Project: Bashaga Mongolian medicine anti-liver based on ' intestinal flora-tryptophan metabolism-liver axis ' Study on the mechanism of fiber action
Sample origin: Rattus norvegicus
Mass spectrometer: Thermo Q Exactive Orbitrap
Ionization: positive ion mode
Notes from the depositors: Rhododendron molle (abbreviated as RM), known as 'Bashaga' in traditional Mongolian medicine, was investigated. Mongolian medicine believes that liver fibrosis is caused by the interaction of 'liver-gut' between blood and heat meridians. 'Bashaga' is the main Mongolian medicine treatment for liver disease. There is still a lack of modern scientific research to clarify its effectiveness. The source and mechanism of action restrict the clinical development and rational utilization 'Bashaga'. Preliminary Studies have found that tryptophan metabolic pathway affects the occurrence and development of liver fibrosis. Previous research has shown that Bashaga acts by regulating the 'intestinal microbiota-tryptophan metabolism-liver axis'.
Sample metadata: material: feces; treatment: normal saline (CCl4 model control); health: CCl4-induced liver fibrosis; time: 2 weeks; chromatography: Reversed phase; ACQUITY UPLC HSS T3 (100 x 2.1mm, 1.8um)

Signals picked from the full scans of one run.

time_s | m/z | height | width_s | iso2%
198 | 265.1437 | 5.7e5 | 32 | -
198 | 227.1643 | 5.6e5 | 17 | -
198 | 191.0705 | 5.3e5 | 15 | -
198 | 189.0912 | 4.8e5 | 38 | -
198 | 291.1707 | 4.5e5 | 9 | -
198 | 163.1483 | 4.3e5 | 17 | -
198 | 283.1543 | 4.2e5 | 15 | -
198 | 117.0703 | 3.2e5 | 30 | -
198 | 147.0806 | 2.9e5 | 51 | -
198 | 387.2364 | 2.6e5 | 9 | -
200 | 249.0760 | 8.1e5 | 9 | -
200 | 429.1184 | 7.5e5 | 9 | -
200 | 673.2862 | 7.3e5 | 13 | -
200 | 401.2877 | 3.6e5 | 13 | -
202 | 249.1487 | 1.8e6 | 11 | -
202 | 267.1593 | 1.7e6 | 11 | -
202 | 341.1023 | 1.7e6 | 11 | -
202 | 306.1372 | 1.6e6 | 9 | -
202 | 218.2117 | 1.6e6 | 9 | -
202 | 203.1433 | 1.5e6 | 9 | -
202 | 394.2801 | 1.4e6 | 11 | -
202 | 159.1171 | 1.1e6 | 13 | -
202 | 221.1538 | 1.0e6 | 34 | -
202 | 158.1906 | 1.0e6 | 11 | -
202 | 346.2590 | 9.8e5 | 9 | -
202 | 231.1381 | 8.2e5 | 13 | -
202 | 205.1591 | 7.4e5 | 9 | -
202 | 177.1640 | 7.4e5 | 15 | -
202 | 116.1074 | 7.2e5 | 9 | -
202 | 293.1860 | 7.1e5 | 13 | -
202 | 187.1484 | 7.1e5 | 11 | -
202 | 379.3063 | 6.7e5 | 9 | -
202 | 255.1593 | 6.5e5 | 19 | -
202 | 532.2691 | 6.4e5 | 11 | -
202 | 484.2824 | 5.9e5 | 9 | -
202 | 374.2437 | 5.6e5 | 9 | -
202 | 271.0965 | 4.7e5 | 17 | -
202 | 441.3332 | 4.6e5 | 17 | -
202 | 330.2641 | 4.1e5 | 21 | -
202 | 347.1857 | 3.7e5 | 17 | -
202 | 285.1697 | 3.2e5 | 9 | -
202 | 305.1753 | 3.0e5 | 36 | -
204 | 175.0756 | 1.5e6 | 9 | -
204 | 110.5223 | 1.4e6 | 49 | -
204 | 415.3177 | 1.3e6 | 30 | -
204 | 496.3040 | 1.2e6 | 11 | -
204 | 331.1180 | 1.2e6 | 9 | -
204 | 303.1705 | 1.2e6 | 11 | -
204 | 313.2375 | 1.0e6 | 15 | -
204 | 277.2164 | 8.6e5 | 30 | -
204 | 390.2851 | 8.4e5 | 9 | -
204 | 205.0862 | 8.0e5 | 21 | -
204 | 365.1959 | 7.7e5 | 11 | -
204 | 237.1488 | 7.7e5 | 57 | -
204 | 307.1905 | 7.5e5 | 32 | -
204 | 207.0654 | 7.0e5 | 30 | -
204 | 253.1436 | 6.9e5 | 30 | -
204 | 235.1330 | 5.9e5 | 36 | -
204 | 446.2943 | 5.8e5 | 9 | -
204 | 359.1132 | 5.0e5 | 11 | -
204 | 297.1695 | 4.0e5 | 34 | -
204 | 175.1484 | 3.5e5 | 51 | -
204 | 214.2167 | 3.3e5 | 13 | -
204 | 195.1018 | 2.8e5 | 32 | -
204 | 345.2275 | 2.4e5 | 19 | -
206 | 591.3180 | 1.4e6 | 13 | -
206 | 439.3172 | 1.4e6 | 15 | -
206 | 295.2270 | 1.2e6 | 28 | -
206 | 109.0229 | 1.1e6 | 53 | -
206 | 326.2691 | 1.1e6 | 6 | -
206 | 349.2588 | 7.8e5 | 11 | -
206 | 149.0600 | 7.7e5 | 15 | -
206 | 371.2418 | 7.0e5 | 13 | -
206 | 344.2798 | 6.9e5 | 13 | -
206 | 331.2480 | 6.3e5 | 13 | -
206 | 371.1129 | 6.1e5 | 15 | -
206 | 289.1800 | 5.8e5 | 30 | -
206 | 335.1855 | 5.5e5 | 13 | -
206 | 435.2862 | 5.0e5 | 19 | -
206 | 208.0970 | 4.0e5 | 11 | -
206 | 329.2114 | 3.6e5 | 32 | -
206 | 223.1331 | 3.6e5 | 36 | -
206 | 261.1486 | 3.3e5 | 40 | -
206 | 102.5361 | 2.8e5 | 23 | -
206 | 179.1432 | 2.6e5 | 9 | -
206 | 185.1175 | 1.9e5 | 17 | -
209 | 134.0603 | 1.6e6 | 8 | -
209 | 229.1437 | 1.0e6 | 9 | -
209 | 371.1493 | 8.8e5 | 13 | -
209 | 407.1705 | 8.6e5 | 11 | -
209 | 168.1021 | 5.8e5 | 9 | -
209 | 241.1436 | 5.0e5 | 8 | -
209 | 273.1680 | 5.0e5 | 11 | -
209 | 295.1536 | 3.0e5 | 49 | -
209 | 102.0919 | 2.4e5 | 55 | -
211 | 151.0756 | 1.9e6 | 11 | -
211 | 291.1957 | 1.8e6 | 38 | -
211 | 359.1492 | 1.4e6 | 6 | -
211 | 492.3928 | 1.2e6 | 6 | -
211 | 235.0967 | 1.0e6 | 8 | -
